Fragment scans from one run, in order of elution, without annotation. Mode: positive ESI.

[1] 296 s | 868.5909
x=378.1581 y=50
x=414.1195 y=258
x=415.2228 y=69
x=576.3208 y=31
x=577.2820 y=30
x=722.4243 y=1000
x=722.6508 y=51
x=723.3923 y=422
x=724.3720 y=81
x=724.5485 y=21
x=850.4626 y=69
x=851.4641 y=26
x=866.4688 y=35

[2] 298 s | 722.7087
x=356.9117 y=191
x=396.0991 y=75
x=398.1003 y=78
x=414.1538 y=263
x=419.8944 y=362
x=420.8244 y=80
x=421.9102 y=154
x=576.2441 y=1000
x=577.2875 y=252
x=578.3547 y=82
x=625.1135 y=116
x=639.1840 y=257
x=640.1951 y=118
x=641.2869 y=87
x=657.1972 y=404
x=658.1853 y=161
x=659.1917 y=199
x=703.2362 y=91

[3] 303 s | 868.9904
x=396.1067 y=36
x=397.1117 y=29
x=398.1420 y=23
x=414.1768 y=245
x=415.1662 y=83
x=576.3685 y=29
x=577.1910 y=38
x=578.3383 y=23
x=720.4117 y=53
x=721.4432 y=57
x=722.4078 y=1000
x=722.8798 y=31
x=723.4116 y=393
x=724.4129 y=390
x=850.5085 y=386
x=851.5378 y=185
x=852.4470 y=106
x=866.4951 y=130

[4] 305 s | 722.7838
x=366.2092 y=80
x=378.1779 y=75
x=398.1159 y=151
x=414.1262 y=377
x=415.0543 y=81
x=475.9595 y=71
x=560.3967 y=114
x=561.3032 y=76
x=576.2751 y=1000
x=577.1957 y=225
x=589.5967 y=80
x=628.0847 y=92
x=631.0246 y=120
x=657.1201 y=85
x=704.4060 y=667
x=705.3221 y=201
x=706.3624 y=114
x=720.5249 y=93

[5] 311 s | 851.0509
x=364.1594 y=585
x=365.1669 y=238
x=366.1055 y=45
x=378.1407 y=218
x=379.1535 y=281
x=380.1772 y=215
x=381.0579 y=87
x=396.1694 y=288
x=397.0819 y=47
x=398.1563 y=47
x=704.4200 y=1000
x=704.7194 y=46
x=705.4309 y=458
x=706.4543 y=468
x=707.4411 y=72
x=723.3970 y=45
x=776.4433 y=45
x=813.3365 y=41

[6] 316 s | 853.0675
x=380.1520 y=36
x=398.1515 y=168
x=399.2600 y=58
x=560.2530 y=42
x=706.4296 y=1000
x=706.6727 y=69
x=707.4106 y=445
x=708.4423 y=133

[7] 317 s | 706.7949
x=380.1909 y=68
x=398.1517 y=424
x=398.4232 y=23
x=399.1347 y=125
x=399.3217 y=30
x=560.2811 y=1000
x=560.7386 y=22
x=561.3130 y=323
x=562.3136 y=26
x=704.3461 y=23

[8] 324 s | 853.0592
x=380.1255 y=32
x=398.1668 y=234
x=399.1852 y=67
x=706.4298 y=1000
x=706.6517 y=84
x=707.4072 y=483
x=708.4094 y=136

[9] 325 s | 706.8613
x=366.1317 y=33
x=380.2169 y=53
x=381.1612 y=25
x=398.1566 y=396
x=399.1495 y=134
x=560.2708 y=1000
x=560.7380 y=28
x=561.3153 y=324
x=562.2482 y=80

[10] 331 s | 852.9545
x=380.1844 y=27
x=398.2120 y=247
x=399.1944 y=49
x=560.3208 y=34
x=561.3460 y=30
x=706.4448 y=1000
x=706.7368 y=38
x=707.3876 y=442
x=708.3662 y=98
x=850.5153 y=45

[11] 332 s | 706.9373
x=272.9281 y=24
x=333.8686 y=66
x=379.8654 y=33
x=380.2325 y=117
x=381.1540 y=43
x=384.2093 y=34
x=398.1319 y=431
x=399.1075 y=100
x=399.2607 y=50
x=509.9905 y=24
x=560.2462 y=1000
x=561.2705 y=404
x=562.3196 y=66
x=587.4595 y=28
x=632.0547 y=34
x=643.1083 y=42
x=696.0212 y=27
x=704.2892 y=38

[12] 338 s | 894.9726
x=380.1590 y=60
x=381.1106 y=78
x=398.1587 y=438
x=399.1773 y=128
x=427.3276 y=37
x=560.1929 y=64
x=706.4356 y=1000
x=707.3967 y=414
x=708.4174 y=108
x=734.4313 y=146
x=735.4295 y=96
x=748.4454 y=600
x=749.4588 y=251
x=750.4032 y=127
x=834.5157 y=736
x=835.4652 y=305
x=836.3763 y=50
x=850.5701 y=71

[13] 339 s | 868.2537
x=398.1743 y=65
x=399.1136 y=37
x=412.1604 y=260
x=413.1970 y=122
x=706.3967 y=181
x=707.4441 y=117
x=720.4379 y=718
x=721.4314 y=483
x=722.3718 y=227
x=723.4264 y=67
x=734.3654 y=26
x=803.7730 y=28
x=848.5312 y=86
x=849.1467 y=32
x=849.4777 y=98
x=850.5355 y=56
x=865.4829 y=31
x=866.5277 y=1000

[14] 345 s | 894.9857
x=317.8930 y=175
x=333.9475 y=290
x=334.9208 y=131
x=398.1996 y=280
x=578.1202 y=194
x=596.1248 y=280
x=612.1797 y=212
x=614.1132 y=480
x=614.2961 y=117
x=615.0779 y=175
x=706.4085 y=214
x=707.4159 y=161
x=734.4177 y=1000
x=735.4432 y=385
x=748.4683 y=845
x=749.4178 y=387
x=834.5266 y=500
x=835.4739 y=187

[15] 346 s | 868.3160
x=307.8750 y=86
x=333.8812 y=42
x=398.1634 y=26
x=447.8735 y=33
x=552.0635 y=36
x=568.2450 y=52
x=570.0842 y=237
x=585.1672 y=45
x=586.1617 y=183
x=587.2051 y=69
x=588.0962 y=1000
x=606.1436 y=25
x=706.4278 y=28
x=707.2564 y=23
x=722.3370 y=30
x=848.2444 y=22
x=850.6505 y=23
x=866.4583 y=22

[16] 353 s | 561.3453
x=157.0008 y=77
x=173.0714 y=87
x=177.0531 y=46
x=183.0329 y=58
x=185.0639 y=270
x=199.0511 y=749
x=202.9488 y=47
x=209.0159 y=63
x=217.0672 y=174
x=226.9872 y=292
x=244.9925 y=1000
x=246.0703 y=157
x=262.9901 y=701
x=264.0015 y=98
x=280.1104 y=105
x=281.0156 y=437
x=281.8646 y=73
x=524.9292 y=51

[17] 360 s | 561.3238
x=157.0115 y=48
x=163.0917 y=74
x=171.0269 y=71
x=173.0669 y=49
x=183.0352 y=46
x=185.0866 y=164
x=199.0435 y=511
x=199.9639 y=42
x=201.0361 y=46
x=203.0117 y=32
x=209.0348 y=67
x=217.0409 y=104
x=226.9995 y=230
x=245.0386 y=1000
x=246.0429 y=69
x=262.9931 y=487
x=280.9891 y=659
x=282.0392 y=30

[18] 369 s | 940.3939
x=317.9114 y=114
x=333.8978 y=115
x=379.8786 y=77
x=596.1870 y=122
x=612.1552 y=212
x=613.1669 y=268
x=614.1413 y=1000
x=615.1136 y=186
x=657.8172 y=44
x=658.1927 y=179
x=659.1811 y=119
x=659.5795 y=70
x=660.1314 y=934
x=660.5295 y=63
x=661.0946 y=194
x=892.3107 y=384
x=893.3297 y=154
x=894.3491 y=479

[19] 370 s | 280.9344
x=108.0842 y=86
x=131.0353 y=99
x=146.9906 y=122
x=163.1120 y=78
x=170.9555 y=74
x=178.9288 y=68
x=199.0304 y=898
x=202.9277 y=64
x=217.0187 y=520
x=226.8890 y=198
x=227.1037 y=223
x=228.0135 y=99
x=234.8344 y=139
x=235.1221 y=109
x=236.0531 y=130
x=244.9699 y=1000
x=246.1011 y=148
x=263.0232 y=475

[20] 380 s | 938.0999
x=331.9338 y=149
x=333.9529 y=268
x=509.0218 y=179
x=594.0485 y=153
x=612.0837 y=409
x=614.0463 y=1000
x=621.1157 y=155
x=646.5218 y=149
x=658.0281 y=375
x=658.2672 y=177
x=660.0617 y=627
x=708.7415 y=251
x=772.1469 y=198
x=834.5362 y=343
x=842.3030 y=152
x=866.8970 y=151
x=891.2819 y=179
x=892.2936 y=887

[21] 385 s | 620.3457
x=271.9281 y=277
x=322.0843 y=235
x=337.8506 y=516
x=338.9595 y=219
x=340.0251 y=517
x=403.9916 y=288
x=433.0662 y=183
x=550.8657 y=319
x=560.2433 y=513
x=561.0575 y=218
x=573.7411 y=292
x=578.0245 y=392
x=599.7717 y=330
x=600.2230 y=1000
x=601.8351 y=163
x=602.2098 y=188
x=603.2399 y=173
x=620.3458 y=235

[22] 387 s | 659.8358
x=200.9595 y=80
x=244.9297 y=57
x=315.9390 y=78
x=317.9289 y=194
x=332.7740 y=96
x=333.8843 y=137
x=379.9236 y=54
x=506.1467 y=70
x=594.9155 y=95
x=596.1108 y=156
x=612.1215 y=451
x=613.1085 y=173
x=614.1111 y=1000
x=615.3715 y=109
x=631.9080 y=82
x=640.1974 y=216
x=641.3369 y=57
x=642.1752 y=99

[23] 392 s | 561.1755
x=157.0312 y=70
x=165.1049 y=48
x=166.9684 y=36
x=171.0566 y=70
x=185.0546 y=257
x=188.9841 y=44
x=199.0291 y=688
x=200.0287 y=35
x=209.0539 y=106
x=217.0457 y=292
x=227.0119 y=279
x=245.0201 y=1000
x=245.8974 y=48
x=246.0541 y=44
x=263.0189 y=283
x=280.3499 y=160
x=280.9603 y=681
x=282.0419 y=36

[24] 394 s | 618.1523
x=225.0470 y=338
x=317.9249 y=412
x=333.8589 y=276
x=335.9314 y=214
x=336.8516 y=236
x=337.9185 y=641
x=353.8813 y=448
x=354.8894 y=216
x=436.0012 y=953
x=461.9920 y=371
x=464.0211 y=631
x=516.0542 y=308
x=558.1152 y=1000
x=559.0977 y=222
x=582.0923 y=235
x=598.1071 y=825
x=600.1454 y=925
x=601.1368 y=231

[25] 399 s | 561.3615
x=156.9881 y=66
x=160.8271 y=62
x=182.9408 y=88
x=198.9935 y=134
x=201.1122 y=99
x=208.9290 y=52
x=227.0110 y=122
x=244.9612 y=193
x=263.0098 y=182
x=279.0582 y=1000
x=279.9370 y=270
x=280.1019 y=50
x=280.9208 y=291
x=397.2091 y=59
x=530.8033 y=52
x=540.2836 y=86
x=542.2242 y=118
x=543.3338 y=106

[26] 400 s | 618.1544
x=218.8654 y=513
x=336.8457 y=609
x=337.8895 y=744
x=338.8127 y=553
x=352.7115 y=1000
x=358.2418 y=538
x=483.0842 y=875
x=515.9598 y=595
x=570.0848 y=759
x=572.4240 y=634
x=573.0841 y=713
x=574.0956 y=737
x=577.0494 y=855
x=586.3344 y=594
x=588.5535 y=675
x=589.0547 y=753
x=589.3403 y=698
x=600.1592 y=540

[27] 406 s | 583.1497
x=267.0528 y=56
x=296.0846 y=89
x=300.9255 y=158
x=302.9893 y=1000
x=304.0436 y=82
x=353.0530 y=59
x=477.0215 y=60
x=478.9344 y=62
x=482.0420 y=84
x=484.1788 y=62
x=506.8353 y=69
x=520.1787 y=63
x=523.2404 y=52
x=536.2526 y=60
x=544.7738 y=85
x=563.1486 y=354
x=565.1762 y=140
x=574.0842 y=62

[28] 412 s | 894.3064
x=315.8951 y=55
x=317.9203 y=40
x=333.9753 y=33
x=552.0370 y=22
x=596.1039 y=140
x=612.1901 y=113
x=613.1877 y=42
x=614.1516 y=1000
x=615.1574 y=28

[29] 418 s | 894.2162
x=300.8409 y=59
x=317.7456 y=74
x=404.0535 y=66
x=549.8406 y=61
x=593.9532 y=83
x=596.1345 y=138
x=612.1183 y=584
x=613.1146 y=336
x=614.1508 y=1000
x=614.6047 y=66
x=615.0981 y=166
x=772.2719 y=59
x=781.8100 y=76
x=813.2600 y=58
x=827.6471 y=175
x=830.8347 y=116
x=847.7687 y=63
x=866.3033 y=69

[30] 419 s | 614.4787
x=287.8302 y=1000
x=300.8342 y=249
x=315.8592 y=635
x=320.9597 y=231
x=333.9220 y=335
x=334.8655 y=237
x=354.4058 y=479
x=356.6501 y=232
x=418.8658 y=257
x=432.8344 y=334
x=489.8347 y=324
x=494.1472 y=232
x=512.0254 y=301
x=553.0539 y=208
x=564.2716 y=245
x=595.4611 y=372
x=596.0565 y=492
x=609.3982 y=230

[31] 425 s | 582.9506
x=192.8657 y=478
x=285.0535 y=217
x=300.9905 y=328
x=303.0842 y=876
x=310.9902 y=326
x=341.0235 y=567
x=425.1157 y=616
x=452.2721 y=406
x=481.9902 y=316
x=487.0527 y=236
x=500.8032 y=257
x=525.0529 y=425
x=540.1265 y=257
x=563.0215 y=250
x=564.1240 y=1000
x=565.1132 y=315
x=566.2203 y=352
x=566.6177 y=286

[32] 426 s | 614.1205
x=196.0219 y=596
x=269.0535 y=818
x=312.1779 y=502
x=332.9291 y=665
x=352.8972 y=381
x=429.8032 y=371
x=453.9342 y=532
x=496.8380 y=504
x=499.0999 y=317
x=506.0261 y=666
x=524.0227 y=260
x=525.2408 y=299
x=539.1733 y=318
x=551.8963 y=528
x=571.9907 y=758
x=586.0845 y=1000
x=595.1929 y=585
x=598.6779 y=329

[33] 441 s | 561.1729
x=199.0872 y=857
x=262.9868 y=501
x=265.8967 y=560
x=291.8044 y=576
x=297.0587 y=703
x=361.1808 y=648
x=402.6789 y=1000
x=414.9594 y=463
x=447.3973 y=560
x=490.0841 y=514
x=499.7722 y=468
x=507.0319 y=483
x=524.9793 y=919
x=534.3662 y=505
x=541.1046 y=560
x=541.7744 y=553
x=542.2505 y=484
x=543.1100 y=972

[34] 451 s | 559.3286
x=169.0217 y=286
x=215.0488 y=341
x=243.2403 y=213
x=244.0716 y=271
x=244.9454 y=197
x=260.9337 y=637
x=280.9948 y=564
x=285.2094 y=327
x=299.0218 y=232
x=308.8348 y=397
x=409.1785 y=247
x=439.0535 y=462
x=458.2094 y=284
x=505.0881 y=620
x=522.7290 y=593
x=523.0958 y=319
x=540.6407 y=475
x=541.1125 y=1000

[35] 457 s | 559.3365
x=199.0530 y=168
x=227.0217 y=350
x=260.8029 y=388
x=272.9281 y=323
x=278.9286 y=355
x=431.8365 y=193
x=500.1477 y=224
x=521.9350 y=249
x=523.0548 y=1000
x=524.1468 y=349
x=524.8352 y=137
x=538.8337 y=168
x=539.3208 y=133
x=539.8837 y=513
x=541.0842 y=440
x=541.8333 y=131
x=542.0588 y=181
x=542.3689 y=258

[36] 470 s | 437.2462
x=159.8032 y=279
x=163.0206 y=120
x=189.9591 y=265
x=220.0854 y=923
x=226.2094 y=419
x=259.9279 y=216
x=323.8029 y=293
x=337.8981 y=260
x=363.8332 y=112
x=390.8042 y=300
x=390.9915 y=505
x=391.8958 y=1000
x=393.2403 y=301
x=404.0845 y=604
x=408.0215 y=231
x=417.0760 y=774
x=419.0530 y=962
x=431.0528 y=364

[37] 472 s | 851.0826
x=436.9919 y=459
x=568.7756 y=251
x=602.9904 y=236
x=619.1780 y=315
x=672.4281 y=242
x=701.1785 y=222
x=706.3019 y=1000
x=706.4778 y=437
x=718.5529 y=341
x=765.2395 y=236
x=802.9232 y=343
x=806.2456 y=219
x=807.6470 y=365
x=815.0477 y=221
x=831.2062 y=490
x=832.1547 y=255
x=833.4506 y=442
x=834.4456 y=463

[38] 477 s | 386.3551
x=247.0217 y=44
x=281.8402 y=31
x=295.8344 y=38
x=322.1157 y=63
x=355.0224 y=39
x=356.0750 y=1000
x=357.0928 y=159
x=358.9591 y=53
x=365.9913 y=38
x=368.0909 y=261

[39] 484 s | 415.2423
x=115.0213 y=28
x=119.0421 y=1000
x=119.9990 y=64
x=126.9758 y=71
x=132.9904 y=82
x=134.0667 y=29
x=151.1182 y=28
x=246.9313 y=81
x=276.9778 y=123
x=278.9511 y=36
x=294.9561 y=222
x=296.0118 y=28
x=397.0016 y=169

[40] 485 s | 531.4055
x=205.0222 y=64
x=219.9917 y=220
x=234.9955 y=787
x=236.0884 y=136
x=237.0949 y=111
x=242.9706 y=429
x=243.9507 y=70
x=261.0307 y=106
x=277.0374 y=77
x=279.0042 y=204
x=294.8750 y=76
x=306.9426 y=602
x=307.9875 y=67
x=396.9844 y=412
x=398.0253 y=112
x=410.3768 y=63
x=410.9799 y=1000
x=411.9683 y=198

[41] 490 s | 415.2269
x=115.0248 y=30
x=117.0212 y=25
x=119.0704 y=1000
x=120.0519 y=76
x=126.9609 y=53
x=133.0278 y=146
x=246.9257 y=47
x=259.0054 y=24
x=276.9142 y=97
x=278.9532 y=44
x=294.9706 y=152
x=296.0309 y=24
x=396.9520 y=134
x=397.9451 y=22

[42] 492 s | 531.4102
x=215.8034 y=98
x=219.9429 y=328
x=234.9637 y=813
x=237.0784 y=180
x=242.9230 y=312
x=243.8967 y=79
x=260.7611 y=174
x=278.8967 y=78
x=306.8411 y=567
x=395.8062 y=122
x=396.9489 y=571
x=397.9825 y=127
x=410.9704 y=1000
x=468.9500 y=293
x=485.1444 y=110
x=512.3033 y=118
x=513.2031 y=75
x=514.1399 y=193

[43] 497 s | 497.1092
x=175.1462 y=71
x=234.0843 y=256
x=274.0178 y=40
x=335.9592 y=285
x=409.8951 y=65
x=414.9666 y=343
x=415.9894 y=1000
x=444.2087 y=120
x=459.0216 y=253
x=476.9792 y=22
x=477.7946 y=359
x=479.0086 y=175
x=479.8031 y=196

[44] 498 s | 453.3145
x=171.0633 y=96
x=187.0518 y=471
x=188.0476 y=114
x=196.9004 y=84
x=211.9564 y=297
x=213.0885 y=85
x=214.0877 y=151
x=216.0582 y=134
x=227.0238 y=305
x=308.9963 y=306
x=311.1445 y=113
x=323.0219 y=190
x=341.1779 y=96
x=355.0209 y=1000
x=359.9282 y=127
x=407.0869 y=97
x=435.0671 y=100
x=437.0844 y=168

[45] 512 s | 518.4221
x=183.9505 y=1000
x=184.9605 y=74
x=500.1739 y=739
x=501.2235 y=178

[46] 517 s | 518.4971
x=163.0784 y=91
x=175.0531 y=66
x=183.9742 y=790
x=184.9292 y=110
x=217.8967 y=69
x=220.9595 y=102
x=311.1151 y=72
x=318.8343 y=68
x=392.9729 y=104
x=402.0843 y=105
x=451.0848 y=70
x=473.0216 y=77
x=482.9939 y=181
x=498.1476 y=60
x=499.3029 y=63
x=500.1795 y=1000
x=501.1828 y=213
x=504.9966 y=109

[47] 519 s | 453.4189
x=160.0217 y=103
x=175.0023 y=1000
x=176.0212 y=82
x=209.0529 y=219
x=227.9600 y=68
x=257.0218 y=148
x=259.1154 y=90
x=271.1155 y=162
x=294.0215 y=68
x=297.0044 y=164
x=311.1011 y=270
x=312.0938 y=313
x=338.0524 y=86
x=396.9627 y=109
x=410.9593 y=68
x=422.3660 y=74
x=424.0224 y=123
x=434.0221 y=116

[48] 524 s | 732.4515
x=263.9929 y=261
x=317.9766 y=291
x=319.9139 y=1000
x=390.8930 y=269
x=391.8601 y=452
x=403.9081 y=380
x=414.2444 y=170
x=437.9661 y=181
x=469.8166 y=351
x=497.1583 y=196
x=519.9913 y=183
x=525.8029 y=210
x=568.2734 y=167
x=590.1017 y=199
x=597.9833 y=175
x=711.3344 y=200
x=712.2688 y=259
x=713.3868 y=178

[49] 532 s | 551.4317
x=259.7718 y=57
x=286.9608 y=1000
x=295.1468 y=199
x=358.8036 y=186
x=364.0841 y=88
x=417.0218 y=174
x=442.9672 y=156
x=450.7404 y=213
x=473.1159 y=260
x=474.0217 y=121
x=488.9598 y=248
x=495.0533 y=148
x=516.1462 y=91
x=530.4988 y=213
x=531.3009 y=168
x=532.1790 y=199
x=532.4987 y=90
x=534.1169 y=119

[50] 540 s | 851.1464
x=373.9909 y=241
x=390.9592 y=269
x=434.9659 y=460
x=437.0751 y=1000
x=499.2720 y=333
x=569.4010 y=243
x=572.9194 y=401
x=589.5220 y=393
x=649.7408 y=256
x=659.2094 y=241
x=685.2718 y=593
x=706.2758 y=592
x=706.6125 y=591
x=751.0433 y=557
x=785.4614 y=412
x=786.9946 y=235
x=814.5219 y=357
x=833.8031 y=390

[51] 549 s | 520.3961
x=183.9587 y=1000
x=184.9754 y=99
x=294.9439 y=51
x=311.1796 y=47
x=312.0856 y=34
x=314.9105 y=42
x=321.9280 y=43
x=364.8850 y=27
x=367.9298 y=65
x=390.1220 y=34
x=392.9813 y=102
x=403.1595 y=54
x=403.9594 y=46
x=421.0067 y=107
x=431.0145 y=82
x=501.1480 y=51
x=502.1805 y=673
x=503.1213 y=239

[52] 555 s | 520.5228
x=183.9692 y=363
x=393.0065 y=40
x=421.0144 y=23
x=439.1077 y=50
x=502.1870 y=1000
x=503.1962 y=268

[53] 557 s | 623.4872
x=192.8160 y=146
x=215.9592 y=82
x=298.9105 y=175
x=300.1469 y=75
x=346.9904 y=89
x=347.8350 y=66
x=348.9769 y=1000
x=419.0745 y=419
x=423.1465 y=119
x=468.9775 y=339
x=473.8038 y=120
x=475.9600 y=107
x=510.4407 y=134
x=532.6470 y=67
x=576.0949 y=225
x=604.9592 y=203
x=606.3833 y=151
x=621.2886 y=408

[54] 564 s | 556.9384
x=217.0222 y=43
x=228.1820 y=45
x=259.8772 y=90
x=262.9592 y=40
x=279.0384 y=1000
x=322.9905 y=52
x=326.7405 y=75
x=352.8967 y=52
x=396.0846 y=109
x=399.8653 y=62
x=427.6785 y=41
x=519.3051 y=49
x=525.9595 y=104
x=528.1163 y=87
x=538.3585 y=217
x=539.0206 y=196
x=539.8035 y=63
x=540.1829 y=80

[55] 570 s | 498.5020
x=236.0794 y=108
x=480.2724 y=1000
x=481.1782 y=341

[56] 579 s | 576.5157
x=303.0531 y=42
x=305.0375 y=64
x=320.6604 y=51
x=321.0287 y=55
x=340.0661 y=66
x=353.4283 y=43
x=354.1158 y=97
x=355.0216 y=43
x=358.9823 y=87
x=424.1164 y=75
x=442.0844 y=51
x=447.0256 y=120
x=470.9309 y=56
x=529.0541 y=54
x=557.5873 y=48
x=559.2278 y=1000
x=560.1696 y=169
x=560.3666 y=55

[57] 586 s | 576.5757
x=188.8030 y=132
x=217.0223 y=173
x=254.0554 y=91
x=261.9901 y=113
x=277.1487 y=90
x=299.9905 y=105
x=303.0844 y=121
x=320.9529 y=224
x=327.9904 y=70
x=332.9906 y=173
x=362.1467 y=151
x=447.0222 y=83
x=462.1784 y=113
x=465.1784 y=93
x=502.0218 y=163
x=557.3028 y=76
x=559.1707 y=1000
x=560.2089 y=70

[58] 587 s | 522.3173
x=183.9782 y=1000
x=184.8680 y=82
x=206.9907 y=51
x=242.8349 y=100
x=391.2094 y=49
x=417.1777 y=34
x=439.0883 y=79
x=461.0846 y=56
x=462.9561 y=38
x=463.8666 y=42
x=464.5216 y=59
x=484.5038 y=23
x=502.2773 y=138
x=503.0847 y=33
x=503.9783 y=254
x=504.2182 y=612
x=505.1609 y=246
x=505.5056 y=33

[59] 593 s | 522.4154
x=183.9689 y=234
x=184.9014 y=24
x=409.9282 y=23
x=448.0545 y=30
x=481.1464 y=21
x=503.9025 y=59
x=504.2279 y=1000
x=505.2077 y=298
x=506.9909 y=31

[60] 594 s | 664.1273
x=276.9628 y=402
x=320.9050 y=186
x=335.9030 y=245
x=336.1425 y=229
x=343.0217 y=189
x=386.0223 y=179
x=449.2084 y=288
x=495.0953 y=436
x=496.0776 y=285
x=549.1729 y=271
x=550.2045 y=323
x=551.1954 y=1000
x=552.2704 y=295
x=589.4236 y=328
x=607.2523 y=402
x=608.3928 y=235
x=644.0742 y=209
x=647.3607 y=510

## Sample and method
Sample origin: Fungi
Instrument: amaZon X
Preparation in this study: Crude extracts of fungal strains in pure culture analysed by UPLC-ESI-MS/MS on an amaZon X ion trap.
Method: UPLC-ESI-MS/MS, amaZon X
Material: crude extract of pure fungal culture
Setting: root endosphere isolate
Title: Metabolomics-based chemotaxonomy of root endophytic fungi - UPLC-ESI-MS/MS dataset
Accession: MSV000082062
